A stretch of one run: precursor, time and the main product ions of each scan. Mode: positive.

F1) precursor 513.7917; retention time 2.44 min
mass/charge           I
   114.0901        0.23
   124.1103        0.24
   161.1324        0.88
   255.2115        0.61
   416.3520        1.00
   442.1986        0.46
   442.7048        0.32
   449.1257        0.44
   504.7672        0.43
   505.2670        0.43

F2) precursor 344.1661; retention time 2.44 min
mass/charge           I
    89.0391        0.03
   117.0325        0.16
   119.0479        0.05
   136.0502        0.04
   145.0279        1.00
   146.0309        0.08
   149.0599        0.19
   151.0746        0.16
   177.0541        0.97
   178.0585        0.08

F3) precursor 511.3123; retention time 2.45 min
mass/charge           I
    97.0289        0.24
   124.1126        0.23
   147.1172        0.21
   161.1314        0.38
   255.2118        0.56
   416.3523        1.00
   417.3613        0.35
   442.1989        0.25
   449.1282        0.24
   504.7543        0.47

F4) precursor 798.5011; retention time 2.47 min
mass/charge           I
   145.0476        0.12
   149.0937        0.09
   161.1301        0.10
   255.2094        0.41
   256.2106        0.11
   597.3264        0.11
   709.4064        0.18
   738.4409        1.00
   739.4410        0.49
   740.4458        0.11

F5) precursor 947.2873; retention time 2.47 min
mass/charge           I
   207.0642        0.35
   301.0341        0.45
   302.0329        0.10
   303.0880        0.09
   371.0426        0.14
   479.0974        0.15
   485.0764        0.24
   621.1235        0.28
   639.1344        1.00
   640.1407        0.49

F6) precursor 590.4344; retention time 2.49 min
mass/charge           I
   140.1450        0.13
   253.1996        0.31
   255.2077        0.16
   271.2026        0.16
   343.1690        1.00
   344.1751        0.71
   468.2510        0.19
   469.2603        0.14
   572.3972        0.32
   573.3915        0.22

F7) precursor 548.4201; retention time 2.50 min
mass/charge           I
   114.0918        0.13
   126.1271        0.09
   147.1138        0.11
   161.1320        0.33
   173.1337        0.11
   255.2103        1.00
   256.2166        0.23
   405.2628        0.33
   530.3845        0.62
   531.3822        0.21

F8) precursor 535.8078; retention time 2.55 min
mass/charge           I
   140.1416        0.47
   145.0504        0.54
   161.1307        0.69
   255.2106        0.35
   412.3566        0.26
   430.3690        1.00
   457.7083        0.29
   479.1418        0.25
   526.7585        0.39
   527.2576        0.25

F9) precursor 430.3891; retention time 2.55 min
mass/charge           I
   133.1045        0.31
   140.1420        0.34
   159.1163        0.42
   161.1314        0.65
   255.2097        0.73
   273.2241        0.41
   285.1855        0.39
   412.3508        1.00
   413.3591        0.55
   428.3084        0.39

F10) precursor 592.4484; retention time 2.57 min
mass/charge           I
   127.0374        0.16
   138.1276        0.24
   140.1460        0.22
   147.1142        0.22
   161.1336        0.41
   255.2111        0.94
   435.2767        0.20
   574.4088        1.00
   575.4128        0.54
   576.4030        0.15

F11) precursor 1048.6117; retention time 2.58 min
mass/charge           I
   140.1066        1.00
   177.0555        0.89
   239.9799        0.54
   259.0794        0.76
   413.2935        0.77
   430.3676        0.70
   592.4224        0.61
   656.9632        0.69
   669.4172        0.60
  1030.5281        0.64

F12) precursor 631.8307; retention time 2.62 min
mass/charge           I
   126.1260        0.09
   161.1307        0.27
   175.0379        0.23
   207.0656        1.00
   208.0676        0.21
   255.2111        0.25
   329.0837        0.09
   416.3541        0.44
   417.3548        0.20
   479.1411        0.09

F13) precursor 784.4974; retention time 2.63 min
mass/charge           I
   207.0659        1.00
   255.2130        0.23
   256.2180        0.08
   325.1074        0.42
   351.0864        0.16
   369.1176        0.17
   462.1953        0.20
   641.3351        0.10
   642.3335        0.09
   766.4626        0.11

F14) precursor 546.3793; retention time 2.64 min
mass/charge           I
   110.0706        0.30
   156.0767        1.00
   157.0788        0.10
   337.2541        0.14
   492.3222        0.36
   493.3242        0.13
   510.3333        0.40
   511.3356        0.13
   528.3431        0.28
   529.3480        0.10

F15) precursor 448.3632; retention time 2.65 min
mass/charge           I
   145.1012        0.27
   147.1181        0.16
   173.1341        0.24
   231.1396        0.15
   251.1776        0.15
   269.1907        0.25
   287.2011        1.00
   305.2135        0.19
   430.3330        0.78
   431.3376        0.32

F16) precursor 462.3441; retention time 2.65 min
mass/charge           I
   114.0921        0.17
   126.1254        0.16
   237.1648        0.19
   273.1862        0.88
   274.1892        0.17
   283.1675        0.20
   301.1804        1.00
   302.1850        0.30
   444.3099        0.61
   445.3129        0.21

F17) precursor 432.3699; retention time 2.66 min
mass/charge           I
   107.0856        0.08
   159.1179        0.09
   161.1313        0.30
   213.1624        0.08
   255.2102        0.27
   273.2230        0.98
   274.2239        0.19
   414.3361        1.00
   415.3405        0.34
   430.3455        0.09

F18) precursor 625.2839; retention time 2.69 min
mass/charge           I
   201.0551        0.06
   323.0908        0.04
   393.9700        0.04
   460.1753        0.04
   475.9951        0.04
   477.9902        0.06
   540.0065        0.16
   558.0187        0.05
   622.0290        1.00
   623.0322        0.31

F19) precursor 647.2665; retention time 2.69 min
mass/charge           I
   121.0635        0.28
   122.0673        0.29
   177.0546        0.41
   260.1089        0.32
   336.1189        0.29
   413.0578        0.31
   468.1469        0.37
   622.0284        0.29
   644.0177        0.32
   645.2150        1.00

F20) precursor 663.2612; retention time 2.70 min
mass/charge           I
   123.0430        0.29
   161.1370        0.25
   283.1067        0.24
   287.0572        0.26
   339.2350        0.35
   380.1665        0.24
   421.1115        0.42
   602.0263        0.59
   622.0320        1.00
   645.2410        0.39

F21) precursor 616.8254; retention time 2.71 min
mass/charge           I
   145.0304        0.15
   161.1344        0.15
   177.0548        1.00
   339.1107        0.13
   339.2162        0.14
   416.3556        0.33
   475.9916        0.13
   477.9735        0.13
   540.0057        0.36
   558.0258        0.14

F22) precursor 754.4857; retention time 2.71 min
mass/charge           I
   114.0925        0.16
   177.0546        1.00
   255.2080        0.51
   256.2169        0.20
   339.1096        0.22
   602.0227        0.15
   622.0259        0.22
   736.4421        0.32
   737.4650        0.18
   752.4458        0.15

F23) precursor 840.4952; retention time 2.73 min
mass/charge           I
   157.0845        0.38
   177.0568        1.00
   300.1414        0.30
   310.0619        0.32
   385.1258        0.37
   432.2281        0.34
   579.4330        0.35
   622.0415        0.31

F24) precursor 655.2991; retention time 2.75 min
mass/charge           I
   201.0548        0.66
   231.0679        0.31
   321.0759        0.35
   323.0900        1.00
   324.1004        0.26
   325.1051        0.27
   353.1022        0.41
   460.1753        0.20
   488.1750        0.20
   490.1864        0.32

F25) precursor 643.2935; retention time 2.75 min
mass/charge           I
   121.0627        0.26
   133.0282        0.18
   147.0429        0.16
   175.0396        0.39
   177.0549        0.72
   201.0534        0.65
   325.1083        0.87
   462.1944        1.00
   463.1958        0.21
   602.0249        0.42

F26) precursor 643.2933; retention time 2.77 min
mass/charge           I
   121.0647        0.30
   133.0269        0.31
   147.0455        0.34
   149.0570        0.29
   175.0399        0.56
   177.0546        0.77
   201.0535        0.51
   325.1091        1.00
   462.1899        0.64
   602.0243        0.48

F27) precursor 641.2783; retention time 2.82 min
mass/charge           I
   121.0637        0.07
   201.0549        0.14
   265.0865        0.12
   293.0811        0.22
   307.0975        0.32
   325.1071        1.00
   326.1096        0.22
   351.0869        0.62
   352.0900        0.12
   462.1888        0.10

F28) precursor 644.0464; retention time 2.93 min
mass/charge           I
   121.0632        0.28
   175.0385        0.25
   263.0687        0.23
   308.0672        0.79
   325.1078        0.23
   351.0866        1.00
   352.0874        0.30
   489.1779        0.16
   602.0308        0.24
   626.4124        0.31

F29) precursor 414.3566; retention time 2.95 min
mass/charge           I
   112.0728        1.00
   113.0771        0.35
   140.1068        0.21
   161.1329        0.91
   167.0690        0.27
   253.1988        0.35
   255.2114        0.25
   273.2194        0.31
   274.2235        0.28
   396.3199        0.23

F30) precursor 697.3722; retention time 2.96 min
mass/charge           I
   193.1239        0.22
   211.1297        0.23
   251.1309        0.16
   255.2042        0.28
   416.3555        0.22
   469.2055        1.00
   470.2117        0.18
   558.3583        0.19
   576.3934        0.45
   622.0242        0.23

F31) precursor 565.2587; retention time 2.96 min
mass/charge           I
   147.0429        0.32
   263.0691        0.31
   265.0880        0.42
   282.1139        0.37
   283.1147        0.11
   291.0673        1.00
   292.0655        0.25
   337.1025        0.07
   428.1549        0.11
   429.1534        0.07

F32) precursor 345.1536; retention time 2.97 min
mass/charge           I
   165.0683        0.22
   166.0774        0.53
   167.0800        0.07
   193.0746        0.03
   201.0470        1.00
   202.0499        0.12
   203.0435        0.25

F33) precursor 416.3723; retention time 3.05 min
mass/charge           I
   114.0916        0.17
   159.1178        0.17
   161.1348        1.00
   162.1363        0.14
   255.2115        0.49
   273.2235        0.30
   274.2243        0.28
   398.3432        0.45
   399.3477        0.27
   414.3341        0.23

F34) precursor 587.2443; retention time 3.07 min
mass/charge           I
   121.0633        0.39
   255.2130        0.19
   309.1157        0.21
   332.1029        0.20
   356.1875        0.23
   371.1730        0.19
   382.2107        0.22
   476.0092        0.24
   558.0133        1.00
   559.0129        0.36

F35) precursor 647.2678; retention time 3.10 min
mass/charge           I
   121.0680        1.00
   127.0794        0.95
   311.1030        0.94

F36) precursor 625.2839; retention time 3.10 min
mass/charge           I
   393.9725        0.04
   413.9778        0.02
   455.9882        0.03
   475.9940        0.04
   477.9898        0.06
   540.0070        0.15
   541.0099        0.04
   558.0153        0.06
   622.0292        1.00
   623.0327        0.32

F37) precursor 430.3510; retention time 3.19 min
mass/charge           I
   112.0747        0.21
   149.0966        0.02
   161.1313        0.06
   227.1237        0.03
   229.1588        0.02
   271.2088        0.09
   273.2155        0.03
   412.3209        1.00
   413.3242        0.26
   414.3360        0.03

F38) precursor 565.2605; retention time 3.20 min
mass/charge           I
   121.0641        0.13
   219.0808        0.08
   237.0919        0.10
   247.0754        0.26
   263.0716        0.15
   265.0865        1.00
   266.0903        0.13
   291.0654        0.47
   292.0690        0.10
   402.1702        0.09

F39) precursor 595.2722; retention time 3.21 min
mass/charge           I
   121.0638        0.22
   147.0422        0.20
   175.0362        0.15
   201.0555        0.12
   277.0863        0.25
   293.0827        0.17
   295.0968        1.00
   296.1021        0.25
   321.0771        0.42
   432.1813        0.13

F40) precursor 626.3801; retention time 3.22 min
mass/charge           I
   393.9676        0.04
   414.2990        0.04
   478.9886        0.04
   540.0076        0.04
   541.0102        0.12
   542.0120        0.05
   559.0279        0.05
   622.0270        0.05
   623.0328        1.00
   624.0346        0.33

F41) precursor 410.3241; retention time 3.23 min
mass/charge           I
   126.1268        0.25
   131.0872        0.14
   173.0948        0.44
   227.1448        0.11
   267.1758        1.00
   337.2579        0.12
   339.2128        0.27
   392.2942        0.73
   393.2900        0.17
   408.2885        0.17

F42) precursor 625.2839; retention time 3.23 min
mass/charge           I
   307.0972        0.06
   325.1075        0.19
   351.0869        0.10
   462.1916        0.04
   475.9937        0.04
   477.9904        0.05
   540.0066        0.15
   558.0177        0.05
   622.0292        1.00
   623.0317        0.31

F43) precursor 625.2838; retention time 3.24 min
mass/charge           I
   293.0811        0.12
   307.0967        0.20
   325.1074        0.56
   326.1104        0.11
   351.0864        0.32
   462.1915        0.07
   477.9914        0.06
   540.0062        0.14
   622.0291        1.00
   623.0317        0.32

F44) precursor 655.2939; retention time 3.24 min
mass/charge           I
   151.0735        0.11
   177.0565        0.12
   194.0802        0.23
   201.0549        0.19
   293.0815        0.20
   307.0971        0.37
   325.1084        1.00
   326.1121        0.26
   351.0872        0.57
   462.1923        0.27

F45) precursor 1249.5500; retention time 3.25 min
mass/charge           I
   299.1332        0.06
   325.1075        1.00
   326.1144        0.17
   351.0873        0.37
   352.0877        0.08
   462.1935        0.44
   463.1965        0.17
   488.1736        0.08
   625.2505        0.81
   626.2581        0.23

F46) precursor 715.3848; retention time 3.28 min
mass/charge           I
   325.1216        0.32
   347.0988        0.33
   365.1037        1.00
   367.1128        0.41
   421.1316        0.26
   553.2997        0.61
   646.2861        0.29
   664.1541        0.57
   679.1814        0.41
   713.3434        0.32

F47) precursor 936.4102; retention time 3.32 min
mass/charge           I
   471.1457        0.13
   512.1666        0.17
   538.1592        0.20
   634.2100        0.48
   635.2089        0.20
   771.2900        0.59
   772.2996        0.28
   799.2867        1.00
   800.2872        0.51
   801.2729        0.13

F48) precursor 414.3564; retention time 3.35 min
mass/charge           I
   147.1166        0.18
   157.1006        0.33
   159.1169        0.20
   175.1124        0.19
   253.1953        1.00
   254.1999        0.22
   271.2064        0.70
   272.2092        0.14
   396.3269        0.92
   397.3296        0.28

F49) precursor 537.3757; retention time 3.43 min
mass/charge           I
   110.0694        0.36
   156.0775        1.00
   209.1320        0.07
   337.2503        0.17
   492.3236        0.34
   493.3228        0.09
   494.3303        0.06
   510.3300        0.30
   528.3425        0.26
   529.3506        0.07

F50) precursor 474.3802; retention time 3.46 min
mass/charge           I
   149.0960        0.23
   161.1321        0.31
   255.2112        0.32
   273.2217        1.00
   274.2258        0.20
   385.3124        0.26
   396.3258        0.19
   414.3379        0.98
   415.3412        0.36
   456.3456        0.14

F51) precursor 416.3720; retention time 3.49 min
mass/charge           I
   147.1168        0.17
   159.1166        0.11
   161.1323        1.00
   162.1356        0.13
   255.2112        0.74
   256.2147        0.16
   273.2217        0.99
   274.2259        0.19
   398.3421        0.91
   399.3459        0.28

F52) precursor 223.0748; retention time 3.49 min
mass/charge           I
   169.0363        0.22
   171.0149        0.14
   191.0003        1.00
   192.0003        0.19
   207.0334        0.68
   208.0319        0.24
   209.0110        0.74
   210.0113        0.19
   211.0116        0.13
   214.9829        0.10

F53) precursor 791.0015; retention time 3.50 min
mass/charge           I
   115.0356        0.18
   127.0374        0.31
   133.0475        0.19
   145.0500        1.00
   163.0605        0.45
   295.1037        0.16
   325.1124        0.22
   428.3487        0.18
   590.4064        0.20
   789.4148        0.17

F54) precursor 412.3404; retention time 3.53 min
mass/charge           I
   114.0908        0.10
   126.1252        0.16
   149.1331        0.41
   159.0781        0.11
   161.0982        0.11
   161.1310        0.32
   269.1902        1.00
   270.1944        0.13
   394.3100        0.90
   395.3127        0.33

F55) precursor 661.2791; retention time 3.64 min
mass/charge           I
   559.2171        0.18
   560.1782        0.03
   560.2211        0.10
   561.2219        0.06
   587.2134        0.12
   588.2191        0.08
   619.2407        1.00
   620.2411        0.54
   621.2383        0.26
   622.2477        0.06

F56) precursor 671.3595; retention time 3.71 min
mass/charge           I
   263.1254        0.05
   293.0572        0.05
   344.1505        0.06
   347.0945        0.12
   365.1047        0.12
   421.1235        0.06
   509.2701        1.00
   510.2691        0.24
   597.2889        0.10
   602.0363        0.07

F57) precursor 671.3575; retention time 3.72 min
mass/charge           I
   259.0752        0.08
   345.6546        0.06
   347.0961        0.19
   365.1078        0.22
   421.1264        0.18
   509.2711        1.00
   510.2887        0.20
   511.2813        0.09
   553.3248        0.07
   602.0012        0.07

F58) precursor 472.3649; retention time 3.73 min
mass/charge           I
   149.0956        0.14
   161.1333        0.33
   163.1105        0.09
   271.2066        1.00
   272.2095        0.14
   383.2894        0.23
   394.3172        0.21
   395.2913        0.08
   412.3217        0.77
   413.3266        0.20

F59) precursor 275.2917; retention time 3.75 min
mass/charge           I
    88.0742        0.32
   102.0905        0.15
   106.0868        0.37
   137.0589        0.21
   212.2422        0.05
   230.2484        0.36
   231.2521        0.07
   256.2648        1.00
   257.2652        0.20
   258.2725        0.05

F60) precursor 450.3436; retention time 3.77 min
mass/charge           I
   147.1168        0.31
   149.1327        0.36
   158.0818        0.29
   175.1485        0.34
   201.1631        0.75
   215.1790        0.49
   321.2580        0.63
   339.2674        0.93
   414.3022        1.00
   415.2984        0.28

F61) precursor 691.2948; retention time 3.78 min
mass/charge           I
   513.1688        0.45
   540.0115        0.63
   589.2167        0.56
   601.2156        0.43
   602.2234        0.48
   632.2459        0.46
   633.2448        1.00
   660.2534        0.74
   661.2531        0.57
   676.2384        0.48

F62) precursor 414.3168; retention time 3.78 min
mass/charge           I
   105.0713        0.35
   133.0994        0.63
   159.1161        0.65
   161.1348        0.95
   162.1364        0.40
   201.1618        0.52
   215.1804        0.74
   271.2091        1.00
   396.3331        0.65
   398.3441        0.37

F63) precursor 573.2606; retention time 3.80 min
mass/charge           I
   212.9859        0.08
   230.9898        0.11
   249.0028        0.12
   250.0107        0.07
   339.2139        0.08
   341.0485        0.12
   347.2187        1.00
   348.2150        0.17
   389.2367        0.07
   475.2613        0.06

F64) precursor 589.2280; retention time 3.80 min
mass/charge           I
   201.0051        0.19
   219.0203        0.17
   264.9691        0.19
   282.9807        0.55
   289.1489        0.29
   300.9927        1.00
   307.1578        0.58
   308.1671        0.15
   363.1861        0.20
   558.0233        0.17

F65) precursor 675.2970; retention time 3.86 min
mass/charge           I
   573.2340        0.22
   574.2390        0.09
   575.2327        0.05
   601.2324        0.14
   602.2391        0.05
   633.2577        1.00
   634.2581        0.44
   635.2607        0.26
   636.2618        0.05
   672.3300        0.06

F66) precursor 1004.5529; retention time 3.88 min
mass/charge           I
    95.0885        0.09
   179.0468        0.29
   215.1784        0.08
   233.0547        0.10
   233.1900        0.09
   267.1542        0.26
   307.2274        0.30
   308.0912        1.00
   309.0950        0.11
   499.3375        0.09

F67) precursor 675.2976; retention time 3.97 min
mass/charge           I
   555.1856        0.21
   556.1873        0.12
   573.1992        0.14
   643.2350        0.21
   644.2498        0.24
   645.2430        0.17
   646.2413        0.15
   660.2409        1.00
   661.2517        0.50
   662.2395        0.34

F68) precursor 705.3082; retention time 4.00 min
mass/charge           I
   339.2230        0.54
   485.1901        0.51
   513.1543        0.53
   617.2803        0.54
   629.2537        0.54
   631.2612        0.71
   644.0114        1.00
   646.2720        0.81
   647.2639        0.79
   673.2559        0.53

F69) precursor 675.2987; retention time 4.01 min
mass/charge           I
   497.1833        0.11
   557.1999        0.09
   643.2403        0.54
   644.2450        1.00
   645.2491        0.57
   646.2482        0.26
   647.2541        0.08
   657.2569        0.53
   658.2573        0.27
   659.2561        0.15

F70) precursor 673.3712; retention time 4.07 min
mass/charge           I
   511.2128        0.18
   511.2813        0.51
   557.1952        0.25
   643.2397        0.53
   644.1718        0.15
   644.2520        1.00
   645.2582        0.35
   646.2478        0.17
   657.2567        0.54
   658.2549        0.26

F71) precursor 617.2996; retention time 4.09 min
mass/charge           I
   203.0549        0.04
   265.0070        0.03
   283.0193        1.00
   284.0241        0.11
   335.2579        0.35
   336.2624        0.09
   357.0536        0.03
   477.9955        0.04
   540.0052        0.07
   558.0233        0.03

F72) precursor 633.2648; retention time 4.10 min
mass/charge           I
   190.9630        0.14
   246.9894        0.18
   298.9855        0.14
   316.9990        0.30
   317.1814        0.19
   335.1874        0.28
   453.1720        0.38
   471.1847        1.00
   472.1825        0.27
   489.1902        0.21

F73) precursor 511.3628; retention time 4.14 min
mass/charge           I
    93.0700        0.34
   124.9962        0.31
   228.1268        0.45
   327.2474        0.34
   387.7827        0.30
   407.3242        0.35
   467.3023        0.32
   467.3497        1.00
   468.3462        0.42

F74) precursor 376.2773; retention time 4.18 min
mass/charge           I
   208.1441        0.25
   209.1296        0.54
   210.1287        0.12
   218.1286        0.24
   275.1768        0.36
   292.2031        0.73
   293.1870        0.45
   294.1923        0.09
   302.1875        1.00
   303.1905        0.10

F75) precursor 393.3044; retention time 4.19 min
mass/charge           I
   149.0242        0.03
   209.1290        0.07
   218.1284        0.03
   275.1721        0.08
   292.2006        0.10
   293.1852        0.09
   302.1891        0.18
   337.2053        0.04
   376.2599        1.00
   377.2644        0.14

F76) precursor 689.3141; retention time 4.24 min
mass/charge           I
   540.0053        0.14
   555.1856        0.17
   556.1874        0.22
   630.2323        0.13
   657.2667        0.13
   658.2601        0.34
   659.2506        0.22
   674.2618        1.00
   675.2595        0.45
   676.2584        0.15

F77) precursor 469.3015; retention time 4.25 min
mass/charge           I
    93.0693        0.44
    97.0285        0.52
   105.0694        0.36
   107.0849        0.33
   121.1011        0.55
   131.0851        0.36
   135.1161        0.35
   145.1012        0.36
   159.1172        0.36
   307.2289        1.00

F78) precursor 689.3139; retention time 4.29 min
mass/charge           I
   497.1846        0.14
   556.1957        0.12
   557.2028        0.13
   657.2536        0.43
   658.2599        1.00
   659.2662        0.54
   660.2661        0.22
   671.2709        0.51
   672.2729        0.30
   673.2731        0.15

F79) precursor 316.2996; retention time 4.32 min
mass/charge           I
    95.0865        0.20
    96.0827        0.17
   109.1005        0.19
   119.0837        0.18
   121.1022        0.18
   250.2556        0.28
   254.2475        0.18
   262.2534        0.37
   280.2641        1.00
   298.2792        0.40

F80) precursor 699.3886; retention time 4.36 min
mass/charge           I
   156.0317        0.08
   277.1390        0.21
   347.0949        0.06
   358.1643        0.42
   358.6646        0.33
   359.1664        0.08
   365.1038        0.13
   421.1336        0.07
   537.3027        1.00
   538.3040        0.24

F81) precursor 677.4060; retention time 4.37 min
mass/charge           I
   121.1002        0.07
   135.1154        0.13
   149.1310        0.11
   163.1472        0.07
   173.1309        0.10
   243.2092        0.24
   261.2194        1.00
   262.2232        0.19
   335.2563        0.26
   353.2663        0.18

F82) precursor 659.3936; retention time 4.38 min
mass/charge           I
    97.0277        0.19
   121.0998        0.10
   127.0381        0.15
   145.0479        0.14
   149.1315        0.08
   183.0668        0.11
   261.2203        0.28
   335.2566        1.00
   336.2617        0.20
   413.1791        0.09

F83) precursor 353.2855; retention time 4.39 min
mass/charge           I
    93.0691        0.39
    95.0845        0.68
   107.0843        0.56
   109.1009        0.51
   121.1006        0.55
   131.0849        0.46
   135.1163        0.51
   145.1003        0.45
   149.1320        0.40
   261.2206        1.00

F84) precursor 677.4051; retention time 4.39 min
mass/charge           I
   121.1007        0.10
   135.1165        0.13
   149.1326        0.12
   163.1483        0.09
   173.1323        0.10
   243.2116        0.26
   261.2216        1.00
   262.2253        0.19
   335.2591        0.27
   353.2694        0.19

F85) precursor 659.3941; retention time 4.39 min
mass/charge           I
    97.0280        0.20
   121.1018        0.10
   127.0389        0.19
   145.0494        0.11
   147.1168        0.09
   183.0659        0.10
   201.0772        0.09
   261.2204        0.23
   335.2587        1.00
   336.2625        0.22

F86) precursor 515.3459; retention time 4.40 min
mass/charge           I
   109.1000        0.22
   121.1004        0.26
   135.1172        0.36
   145.1008        0.19
   149.1316        0.27
   161.1322        0.18
   173.1326        0.26
   243.2103        0.32
   261.2226        1.00
   262.2257        0.23

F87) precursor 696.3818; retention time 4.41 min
mass/charge           I
   135.1167        0.13
   228.0607        0.13
   261.2229        0.52
   277.1403        0.35
   321.0541        0.10
   335.2561        0.13
   358.1652        0.67
   358.6669        0.31
   365.1064        0.14
   537.3049        1.00

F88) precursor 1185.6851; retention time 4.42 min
mass/charge           I
   509.2727        0.04
   699.3546        1.00
   700.3599        0.39
   701.3649        0.11

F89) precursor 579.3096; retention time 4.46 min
mass/charge           I
   135.1169        0.08
   149.1323        0.10
   163.1486        0.09
   173.1316        0.09
   187.1484        0.08
   243.2109        0.28
   261.2213        1.00
   262.2250        0.22
   335.2574        0.13
   353.2691        0.23

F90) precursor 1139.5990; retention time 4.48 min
mass/charge           I
   109.1023        0.03
   191.0006        0.05
   209.0133        0.05
   243.2135        0.05
   261.2227        0.13
   262.2236        0.03
   335.2589        0.16
   561.2734        1.00
   562.2770        0.27
   563.2726        0.10

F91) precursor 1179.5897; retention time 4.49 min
mass/charge           I
   230.9941        0.02
   249.0038        0.03
   341.0530        0.06
   375.2511        1.00
   376.2551        0.25
   377.2602        0.03
   583.2556        0.09
   601.2644        0.56
   602.2664        0.17
   603.2728        0.05

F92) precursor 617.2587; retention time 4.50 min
mass/charge           I
   201.0057        0.16
   264.9690        0.29
   282.9794        0.43
   300.9922        1.00
   317.1786        0.47
   335.1903        0.31
   336.1918        0.12
   375.0266        0.18
   391.2138        0.19
   540.0064        0.14

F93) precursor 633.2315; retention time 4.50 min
mass/charge           I
   198.9672        0.19
   298.9497        0.15
   312.9682        0.12
   333.1526        1.00
   334.1587        0.16
   335.2605        0.36
   336.2603        0.12
   354.9804        0.13
   372.9889        0.38
   374.9911        0.15

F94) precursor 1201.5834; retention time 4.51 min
mass/charge           I
   283.0249        0.06
   617.2413        0.06
   619.2343        0.05
   619.2900        0.04
   621.2456        0.04
   622.0297        0.35
   623.0364        0.03
   623.2458        1.00
   624.2613        0.18
   625.2517        0.09

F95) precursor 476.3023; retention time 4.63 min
mass/charge           I
    95.0785        0.03
   105.0691        0.03
   137.1025        0.02
   161.0884        0.03
   176.1956        0.03
   268.1108        0.02
   306.2794        1.00
   307.2844        0.18
   335.2574        0.16
   336.2538        0.03

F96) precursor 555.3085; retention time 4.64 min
mass/charge           I
   121.1008        0.24
   135.1161        0.24
   137.1293        0.12
   149.1308        0.14
   219.2107        0.59
   220.2184        0.12
   237.2216        1.00
   238.2287        0.21
   311.2591        0.56
   312.2622        0.09

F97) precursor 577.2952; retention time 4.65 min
mass/charge           I
   145.0479        0.06
   248.9996        0.11
   253.1984        0.09
   255.2006        0.07
   261.2230        0.12
   341.0502        0.10
   351.2517        1.00
   352.2515        0.26
   353.2509        0.07
   393.2564        0.06

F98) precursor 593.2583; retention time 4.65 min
mass/charge           I
   201.0085        0.16
   228.9514        0.17
   264.9675        0.41
   282.9812        0.83
   300.9913        1.00
   302.9888        0.17
   311.1909        0.70
   357.0208        0.27
   375.0260        0.29
   533.2105        0.22

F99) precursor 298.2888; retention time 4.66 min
mass/charge           I
    91.0519        0.33
    94.0647        0.17
   105.0684        0.10
   126.0920        0.10
   250.2532        0.61
   251.2585        0.16
   262.2567        0.22
   263.2538        0.14
   280.2646        1.00
   281.2672        0.14

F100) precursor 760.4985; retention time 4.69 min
mass/charge           I
   103.0395        0.26
   212.4935        0.27
   292.1909        1.00

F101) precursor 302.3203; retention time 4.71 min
mass/charge           I
    88.0733        0.21
   240.2725        0.22
   258.2876        0.28
   284.2937        1.00
   285.3016        0.42

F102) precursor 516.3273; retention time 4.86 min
mass/charge           I
   104.1060        0.36
   105.1124        0.05
   112.9970        0.05
   146.9817        0.19
   184.0739        0.21
   198.9731        0.06
   311.2027        0.04
   311.2586        0.18
   457.2328        1.00
   458.2373        0.22

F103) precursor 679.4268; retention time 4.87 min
mass/charge           I
    95.0844        0.10
   109.0997        0.11
   123.1155        0.10
   149.1335        0.17
   161.1316        0.10
   245.2276        0.63
   263.2362        1.00
   264.2418        0.18
   337.2738        0.72
   338.2781        0.15

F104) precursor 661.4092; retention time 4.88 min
mass/charge           I
    95.0838        0.14
   133.1036        0.10
   145.0491        0.13
   175.1493        0.10
   183.0620        0.24
   201.0767        0.19
   245.2258        0.13
   263.2417        0.25
   337.2733        1.00
   338.2762        0.20

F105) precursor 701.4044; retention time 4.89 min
mass/charge           I
   156.0358        0.08
   228.0589        0.11
   278.1457        0.19
   359.1733        0.32
   359.6733        0.16
   360.1770        0.08
   365.1030        0.16
   539.3207        1.00
   540.3213        0.26
   541.3267        0.07

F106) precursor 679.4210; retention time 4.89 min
mass/charge           I
   109.0997        0.13
   123.1162        0.09
   161.1301        0.11
   175.1484        0.13
   245.2263        0.63
   246.2303        0.13
   263.2375        1.00
   264.2388        0.17
   337.2729        0.73
   338.2779        0.14

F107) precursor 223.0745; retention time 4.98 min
mass/charge           I
   167.0599        0.26
   169.0332        0.56
   170.0365        0.26
   191.0031        0.52
   192.0009        0.41
   207.0330        0.46
   208.0317        0.35
   209.0115        1.00
   210.0126        0.43
   214.9946        0.21

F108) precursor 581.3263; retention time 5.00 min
mass/charge           I
    95.0852        0.19
   109.0995        0.15
   123.1154        0.15
   163.1476        0.15
   175.1481        0.17
   245.2262        0.73
   246.2295        0.17
   263.2371        1.00
   264.2399        0.21
   337.2732        0.44

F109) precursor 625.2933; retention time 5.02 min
mass/charge           I
   393.9711        0.04
   413.9769        0.03
   455.9882        0.03
   475.9940        0.04
   477.9904        0.06
   540.0064        0.16
   541.0083        0.04
   558.0170        0.06
   622.0294        1.00
   623.0317        0.34

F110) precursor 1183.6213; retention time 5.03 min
mass/charge           I
   104.1043        0.04
   184.0735        0.09
   377.2108        0.04
   377.2662        1.00
   378.2759        0.16
   379.2760        0.06
   585.2646        0.06
   603.2831        0.56
   604.2920        0.17
   619.2305        0.05

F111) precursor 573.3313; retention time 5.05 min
mass/charge           I
    98.9843        0.07
   155.0102        0.13
   173.0187        0.03
   239.2372        0.05
   313.2745        1.00
   314.2771        0.21
   315.2834        0.03
   335.0747        0.03

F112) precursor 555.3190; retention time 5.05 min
mass/charge           I
    98.9826        0.14
   109.0970        0.06
   155.0109        1.00
   156.0138        0.07
   184.0712        0.06
   221.2312        0.07
   239.2384        0.13
   313.2729        0.24
   314.2799        0.17
   317.0660        0.07

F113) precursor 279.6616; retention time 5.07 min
mass/charge           I
    86.0961        0.16
   104.1061        0.16
   124.9981        0.53
   149.0157        0.12
   172.9508        0.15
   184.0742        1.00
   190.9621        0.24
   198.9702        0.25
   216.9772        0.31
   240.1005        0.20

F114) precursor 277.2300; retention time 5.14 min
mass/charge           I
    91.0532        0.53
    93.0692        1.00
    95.0826        0.22
   105.0693        0.29
   107.0855        0.69
   109.1004        0.29
   119.0863        0.23
   131.0822        0.15
   133.1021        0.20
   135.1162        0.46

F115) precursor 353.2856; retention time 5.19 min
mass/charge           I
    93.0693        0.55
    95.0845        0.79
   107.0841        0.79
   109.1006        0.68
   121.1003        0.63
   131.0847        0.48
   135.1164        0.66
   145.1012        0.57
   149.1323        0.51
   261.2228        1.00

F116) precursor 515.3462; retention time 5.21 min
mass/charge           I
   107.0848        0.21
   109.1001        0.20
   121.1008        0.26
   135.1165        0.24
   149.1323        0.29
   159.1166        0.18
   173.1328        0.19
   243.2096        0.25
   261.2216        1.00
   335.2579        0.21

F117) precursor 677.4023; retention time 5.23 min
mass/charge           I
   228.0573        0.04
   347.0945        0.05
   347.1752        0.11
   365.1048        0.14
   366.1082        0.04
   421.1302        0.09
   515.3206        1.00
   516.3238        0.20
   517.3193        0.10

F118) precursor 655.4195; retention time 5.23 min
mass/charge           I
    95.0850        0.04
   109.1009        0.06
   123.1158        0.03
   221.2272        0.04
   239.2368        0.65
   240.2428        0.13
   257.2495        0.12
   313.2729        1.00
   314.2766        0.19
   331.2846        0.10

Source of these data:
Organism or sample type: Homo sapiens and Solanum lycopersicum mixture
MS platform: maXis
Run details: extract: 70/30 methanol/water, SPE Oasis HLB; serum percent: 25; material: mixture of human serum (NIST SRM 1950), human fecal extracts and tomato seedling extract
Dataset: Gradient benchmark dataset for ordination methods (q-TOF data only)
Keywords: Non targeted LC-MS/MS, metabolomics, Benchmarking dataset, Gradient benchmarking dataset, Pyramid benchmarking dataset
